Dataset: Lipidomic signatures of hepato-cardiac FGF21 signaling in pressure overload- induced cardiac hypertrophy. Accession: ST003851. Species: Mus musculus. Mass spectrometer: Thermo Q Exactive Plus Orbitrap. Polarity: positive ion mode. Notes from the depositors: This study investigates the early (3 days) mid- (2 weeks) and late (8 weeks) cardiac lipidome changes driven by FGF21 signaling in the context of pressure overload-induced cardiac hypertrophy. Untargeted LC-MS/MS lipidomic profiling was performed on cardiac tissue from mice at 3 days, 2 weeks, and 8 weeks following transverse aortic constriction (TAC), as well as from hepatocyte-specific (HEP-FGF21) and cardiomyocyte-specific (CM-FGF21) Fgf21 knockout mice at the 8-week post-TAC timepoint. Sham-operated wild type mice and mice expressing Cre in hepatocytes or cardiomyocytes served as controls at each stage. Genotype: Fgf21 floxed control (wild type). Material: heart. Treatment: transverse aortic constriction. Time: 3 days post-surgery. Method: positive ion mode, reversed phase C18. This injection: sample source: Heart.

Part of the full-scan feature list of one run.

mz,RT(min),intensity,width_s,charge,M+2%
1264.822,5.27,2.6e5,8,-,-
208.016,5.27,1.3e5,8,-,-
207.766,5.29,1.3e6,7,-,-
207.763,5.29,5.4e5,7,-,-
902.552,5.29,5.1e5,7,-,-
788.556,5.29,4.9e5,8,1,-
831.340,5.29,4.3e5,6,-,-
835.527,5.29,4.0e5,14,-,-
829.777,5.29,3.9e5,7,-,-
829.574,5.29,3.2e5,6,-,-
330.928,5.29,2.9e5,6,-,-
738.509,5.29,2.7e5,8,-,-
853.532,5.29,2.5e5,19,-,-
776.557,5.29,2.4e5,13,-,-
850.592,5.29,2.2e5,10,-,-
554.897,5.29,2.1e5,8,-,-
305.303,5.29,1.9e5,142,-,-
575.502,5.31,1.5e6,6,1,-
495.888,5.31,1.3e6,6,2,-
808.586,5.31,1.3e6,8,1,-
885.546,5.31,1.1e6,6,1,-
834.526,5.31,4.5e5,6,-,-
836.533,5.31,4.0e5,7,-,-
830.293,5.31,2.8e5,10,-,-
1256.839,5.31,2.6e5,9,-,-
830.841,5.31,2.1e5,8,-,-
1106.782,5.31,1.9e5,12,-,-
829.569,5.31,1.5e5,7,-,-
207.514,5.31,1.3e5,7,-,-
434.761,5.31,1.1e5,13,-,-
419.312,5.33,7.7e5,7,2,-
842.056,5.33,2.1e5,10,-,-
837.613,5.34,8.9e5,8,1,-
1273.807,5.34,3.8e5,10,2,-
764.553,5.34,1.4e5,9,-,-
651.535,5.36,2.1e5,5,-,-
853.047,5.36,1.9e5,8,-,-
734.548,5.36,8.6e4,7,-,-
621.462,5.36,7.9e4,3,-,-
468.389,5.37,1.2e5,50,-,-
859.526,5.39,1.1e5,4,-,-
868.505,5.39,7.2e4,12,-,-
868.522,5.40,4.8e5,20,1,-
1267.831,5.40,3.2e5,13,1,-
933.495,5.40,1.5e5,9,1,-
702.563,5.40,9.7e4,22,-,-
272.185,5.40,8.4e4,13,-,-
762.542,5.41,1.6e6,10,1,10
549.487,5.41,1.6e5,12,-,-
753.525,5.41,1.4e5,10,-,-
381.351,5.41,1.0e5,5,-,-
852.529,5.43,3.9e5,22,-,-
888.599,5.43,3.6e5,20,1,-
874.606,5.43,3.5e5,21,1,-
862.604,5.44,2.2e5,10,1,-
920.538,5.44,1.5e5,11,-,-
963.679,5.44,1.5e5,12,-,-
838.534,5.46,7.3e5,6,1,15
826.538,5.46,3.4e5,10,1,-
752.519,5.46,3.3e5,8,-,-
195.122,5.46,1.7e5,10,-,-
788.590,5.46,1.5e5,8,1,-
937.527,5.46,1.3e5,10,1,-
440.357,5.46,1.3e5,54,-,-
1034.796,5.47,7.8e5,7,1,20
526.431,5.47,1.1e5,54,-,-
842.508,5.47,7.3e4,6,-,-
601.519,5.48,1.9e6,7,1,9
169.170,5.48,1.4e6,51,-,-
878.573,5.48,9.8e5,7,1,-
861.546,5.48,4.3e5,8,1,24
345.603,5.48,3.4e5,7,3,-
883.530,5.48,2.1e5,6,1,-
637.518,5.48,8.9e4,6,-,-
402.284,5.48,8.7e4,49,-,-
921.543,5.48,7.7e4,11,-,-
802.537,5.50,3.3e5,13,-,-
711.541,5.50,3.2e5,8,1,-
790.538,5.50,2.0e5,8,1,-
838.604,5.50,1.9e5,9,-,-
820.529,5.50,1.2e5,8,1,-
196.133,5.50,9.6e4,30,-,-
334.221,5.50,8.8e4,51,-,-
810.526,5.51,1.2e5,17,1,-
721.585,5.54,5.1e5,8,1,13
820.585,5.54,5.0e5,12,1,14
840.587,5.54,2.7e5,13,1,-
881.602,5.54,2.7e5,5,-,-
814.535,5.55,1.6e6,6,1,-
839.553,5.55,8.2e5,9,-,-
850.605,5.55,7.6e5,9,1,16
623.503,5.55,7.2e5,11,1,-
909.631,5.55,4.9e5,8,1,20
867.585,5.55,4.5e5,10,1,-
764.540,5.55,2.6e5,5,1,-
844.506,5.55,1.7e5,8,1,-
778.554,5.55,1.5e5,4,-,-
712.490,5.55,1.0e5,7,-,-
694.459,5.55,1.0e5,13,-,-
677.433,5.55,9.1e4,5,-,-
430.388,5.55,7.2e4,49,-,-
834.599,5.57,9.4e5,9,1,15
923.647,5.57,3.8e5,10,1,20
822.527,5.57,3.1e5,11,1,-
599.503,5.57,2.1e5,9,1,-
482.404,5.57,1.5e5,52,-,-
788.557,5.58,1.7e6,4,-,-
906.599,5.58,7.9e5,8,1,17
816.554,5.58,5.3e5,7,1,-
1249.738,5.58,2.2e5,7,1,-
1227.756,5.58,1.8e5,7,1,-
195.122,5.58,1.3e5,4,-,-
582.472,5.58,1.3e5,6,-,-
848.578,5.58,1.1e5,11,1,-
895.617,5.58,9.3e4,6,-,-
385.345,5.58,7.5e4,4,-,-
416.300,5.58,7.3e4,48,-,-
832.486,5.60,1.2e5,8,-,-
906.576,5.60,9.9e4,9,1,-
445.367,5.60,9.7e4,12,-,-
838.592,5.60,9.2e4,4,-,-
845.439,5.60,8.3e4,10,-,-
422.274,5.60,6.9e4,50,-,-
810.502,5.62,1.8e6,10,1,15
880.583,5.62,1.3e6,9,1,-
882.602,5.62,6.0e5,8,1,18
791.514,5.62,3.5e5,4,-,-
283.174,5.62,1.5e5,53,-,-
896.615,5.62,1.1e5,10,1,-
318.315,5.62,8.1e4,50,-,-
556.441,5.62,7.0e4,46,-,-
766.538,5.64,4.5e5,6,1,-
902.574,5.64,1.6e5,7,1,-
458.471,5.64,9.3e4,51,-,-
432.279,5.64,9.2e4,54,-,-
846.574,5.64,7.2e4,4,-,-
214.252,5.64,6.8e4,22,-,-
647.503,5.65,9.6e5,6,1,-
875.626,5.65,7.3e5,6,1,-
692.522,5.65,5.6e5,6,1,-
889.642,5.65,4.3e5,7,1,-
625.519,5.65,4.0e5,6,1,-
826.477,5.65,1.4e5,8,1,-
885.547,5.65,1.1e5,4,-,-
226.180,5.65,9.2e4,51,-,-
660.489,5.65,8.9e4,53,-,-
903.656,5.65,8.8e4,9,-,-
814.556,5.65,7.9e4,6,-,-
344.242,5.65,7.7e4,50,-,-
237.148,5.65,7.5e4,48,-,-
546.399,5.65,7.1e4,49,-,-
184.073,5.67,1.4e6,5,1,-
848.542,5.67,3.2e5,9,1,19
914.637,5.67,1.6e5,13,-,-
798.564,5.67,1.3e5,11,-,-
170.096,5.67,1.0e5,31,-,-
634.540,5.67,8.8e4,44,-,-
797.531,5.67,7.9e4,8,-,-
844.440,5.67,7.7e4,7,-,-
703.574,5.67,7.6e4,17,-,-
392.287,5.67,7.6e4,19,-,-
355.283,5.67,6.8e4,21,-,-
256.263,5.67,6.8e4,36,-,-
864.621,5.69,1.0e6,13,1,14
865.569,5.69,8.1e5,10,1,-
649.519,5.69,6.5e5,9,1,10
894.603,5.69,1.6e5,15,1,-
865.548,5.69,1.6e5,6,-,-
647.477,5.69,1.5e5,6,-,-
404.409,5.69,1.1e5,4,-,-
269.210,5.69,7.8e4,46,-,-
227.127,5.69,6.8e4,49,-,-
746.512,5.70,3.1e5,8,-,-
784.586,5.70,2.2e5,9,-,-
936.650,5.70,1.8e5,15,-,-
950.667,5.70,1.0e5,15,-,-
939.677,5.70,8.0e4,12,-,-
828.550,5.72,1.3e6,10,1,-
784.566,5.72,1.0e5,7,-,-
383.280,5.72,8.9e4,10,-,-
183.101,5.72,8.4e4,35,-,-
181.122,5.72,7.0e4,49,-,-
738.507,5.73,2.0e6,7,1,11
510.370,5.73,4.0e5,10,3,-
821.586,5.73,2.7e5,6,-,-
805.540,5.73,2.2e5,5,-,-
715.574,5.73,2.0e5,9,1,-
844.524,5.73,1.7e5,11,1,-
383.029,5.73,1.2e5,9,-,-
794.509,5.73,1.1e5,13,-,-
915.640,5.73,9.3e4,14,-,-
870.521,5.73,8.7e4,14,-,-
778.537,5.75,1.2e6,16,1,-
814.605,5.75,6.2e5,18,1,18
765.052,5.75,3.0e5,11,1,-
838.606,5.75,3.0e5,15,1,-
935.647,5.75,2.6e5,14,-,-
893.600,5.75,2.3e5,15,-,-
949.663,5.75,1.8e5,15,-,-
803.540,5.75,1.7e5,31,-,-
